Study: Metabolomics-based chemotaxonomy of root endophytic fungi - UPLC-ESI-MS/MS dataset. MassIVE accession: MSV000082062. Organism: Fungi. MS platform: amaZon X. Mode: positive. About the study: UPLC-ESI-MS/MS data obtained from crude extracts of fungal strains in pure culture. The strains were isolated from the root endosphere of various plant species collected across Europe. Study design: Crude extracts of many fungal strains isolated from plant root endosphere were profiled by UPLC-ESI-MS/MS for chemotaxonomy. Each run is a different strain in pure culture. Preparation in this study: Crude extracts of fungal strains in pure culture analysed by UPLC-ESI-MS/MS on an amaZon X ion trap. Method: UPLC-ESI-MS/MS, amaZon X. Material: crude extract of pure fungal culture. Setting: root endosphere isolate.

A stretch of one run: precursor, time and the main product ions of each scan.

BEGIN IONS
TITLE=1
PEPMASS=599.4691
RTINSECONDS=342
508.132 20
562.103 19
563.124 20
564.070 88
565.141 51
579.999 34
580.232 23
581.148 49
582.079 100
583.104 96
END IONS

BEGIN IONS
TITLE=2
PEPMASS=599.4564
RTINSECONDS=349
467.103 33
536.023 29
551.875 29
555.241 57
563.023 32
564.180 28
580.076 100
581.012 33
581.227 33
582.149 47
END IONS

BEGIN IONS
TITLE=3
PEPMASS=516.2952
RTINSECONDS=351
274.842 27
388.092 24
457.239 26
472.293 82
473.258 52
497.095 99
497.244 26
498.151 94
499.146 100
500.059 48
END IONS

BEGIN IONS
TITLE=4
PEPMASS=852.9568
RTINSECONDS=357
380.353 5
398.343 16
399.430 4
706.411 100
707.409 37
708.363 6
END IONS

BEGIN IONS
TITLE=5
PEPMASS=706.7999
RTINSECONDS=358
380.305 10
381.290 4
398.303 55
399.323 10
400.300 3
560.323 100
561.317 37
561.551 4
562.319 9
END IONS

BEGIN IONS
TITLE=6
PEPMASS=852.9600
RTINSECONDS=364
380.332 4
398.340 24
399.309 5
560.388 5
706.440 100
707.415 49
708.392 11
850.443 5
END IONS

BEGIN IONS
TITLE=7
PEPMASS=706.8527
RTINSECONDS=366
366.279 6
379.014 15
380.318 16
398.304 47
399.280 14
560.305 100
561.348 43
688.197 7
689.086 7
690.161 6
END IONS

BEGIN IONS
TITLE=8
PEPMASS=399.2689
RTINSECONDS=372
281.043 16
282.055 5
299.042 38
300.035 6
321.043 7
339.076 100
340.078 23
END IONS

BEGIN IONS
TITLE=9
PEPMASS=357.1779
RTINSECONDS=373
178.960 6
267.004 62
268.025 8
285.026 100
286.036 19
321.133 5
337.059 41
338.031 18
339.088 38
340.071 11
END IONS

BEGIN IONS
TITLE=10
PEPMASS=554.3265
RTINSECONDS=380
493.009 19
502.977 34
507.007 15
518.062 24
520.990 100
521.987 27
536.041 48
537.029 67
538.048 27
538.989 32
END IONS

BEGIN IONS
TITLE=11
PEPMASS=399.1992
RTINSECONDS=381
281.032 25
299.052 33
321.010 72
321.986 38
339.050 89
340.075 21
353.139 14
379.154 47
380.079 100
381.131 33
END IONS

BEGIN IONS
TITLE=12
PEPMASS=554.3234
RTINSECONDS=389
294.897 30
323.120 42
361.098 32
395.090 24
493.147 26
494.123 33
535.165 100
536.168 83
537.031 43
538.211 25
END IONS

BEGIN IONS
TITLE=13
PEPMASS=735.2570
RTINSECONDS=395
321.027 9
361.072 20
376.983 3
379.050 100
380.044 27
END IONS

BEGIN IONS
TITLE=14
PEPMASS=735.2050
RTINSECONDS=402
305.022 3
321.009 9
361.069 18
362.080 8
377.063 54
378.045 11
379.060 100
380.086 12
718.261 4
END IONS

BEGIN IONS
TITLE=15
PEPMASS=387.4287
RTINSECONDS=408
163.046 7
229.101 100
230.059 12
247.109 9
369.133 30
371.151 5
END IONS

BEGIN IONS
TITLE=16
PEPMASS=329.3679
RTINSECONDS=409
145.108 13
147.054 11
187.151 17
189.088 11
201.158 14
247.027 13
273.094 12
293.181 49
311.124 100
312.166 30
END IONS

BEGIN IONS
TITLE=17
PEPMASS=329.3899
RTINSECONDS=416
147.085 15
187.091 18
237.125 12
247.134 15
255.125 13
273.135 23
293.147 36
294.150 19
311.153 100
312.125 17
END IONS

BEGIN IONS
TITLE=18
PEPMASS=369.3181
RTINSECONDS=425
163.033 9
221.041 4
229.097 89
230.080 10
331.209 5
332.282 5
349.179 100
350.172 48
351.227 13
354.039 13
END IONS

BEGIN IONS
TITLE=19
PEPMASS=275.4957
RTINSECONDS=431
133.105 20
145.091 19
147.093 25
159.106 100
161.122 27
173.124 28
197.084 19
229.173 20
239.123 56
257.135 42
END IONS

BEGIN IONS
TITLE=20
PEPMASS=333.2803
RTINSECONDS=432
269.188 4
287.176 8
297.136 22
298.195 4
315.146 100
316.121 15
END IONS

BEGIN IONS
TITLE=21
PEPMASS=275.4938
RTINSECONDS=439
119.038 23
145.046 25
147.088 26
159.096 100
161.078 34
173.149 36
228.078 32
229.115 26
239.140 63
257.148 64
END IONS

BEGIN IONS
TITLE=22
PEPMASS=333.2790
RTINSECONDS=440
221.101 10
223.102 14
235.066 8
295.138 29
296.226 8
297.162 17
313.183 69
314.180 16
315.148 100
316.169 8
END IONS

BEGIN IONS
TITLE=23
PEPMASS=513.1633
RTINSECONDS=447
295.066 10
369.150 7
370.135 7
387.177 100
388.150 14
389.192 7
494.158 11
495.194 21
496.168 8
511.194 23
END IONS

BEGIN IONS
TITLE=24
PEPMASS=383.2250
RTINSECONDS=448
182.153 26
249.048 24
265.260 26
283.052 100
323.115 73
335.959 24
363.220 32
364.123 45
365.170 81
367.151 26
END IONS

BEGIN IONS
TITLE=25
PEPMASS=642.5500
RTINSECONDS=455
328.106 3
330.102 7
346.168 14
347.144 5
348.103 100
349.115 34
350.160 12
571.182 5
624.189 5
END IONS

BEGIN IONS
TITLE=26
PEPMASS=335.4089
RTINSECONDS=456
299.187 17
317.173 100
318.132 15
END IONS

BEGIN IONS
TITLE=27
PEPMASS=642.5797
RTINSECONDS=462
330.102 4
331.145 11
346.059 4
348.083 100
349.090 22
350.154 9
351.160 4
470.183 4
624.198 5
625.068 4
END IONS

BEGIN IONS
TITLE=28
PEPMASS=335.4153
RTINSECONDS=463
299.128 14
316.202 4
317.180 100
318.185 16
END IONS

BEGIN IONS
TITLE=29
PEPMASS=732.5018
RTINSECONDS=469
500.250 9
591.374 12
605.292 22
606.275 9
686.349 41
687.363 13
704.386 100
705.348 46
714.323 38
715.320 18
END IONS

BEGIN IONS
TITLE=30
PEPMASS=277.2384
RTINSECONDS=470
135.097 58
149.109 97
163.127 63
177.158 30
217.124 30
221.160 36
235.218 30
241.134 86
257.226 44
259.118 100
END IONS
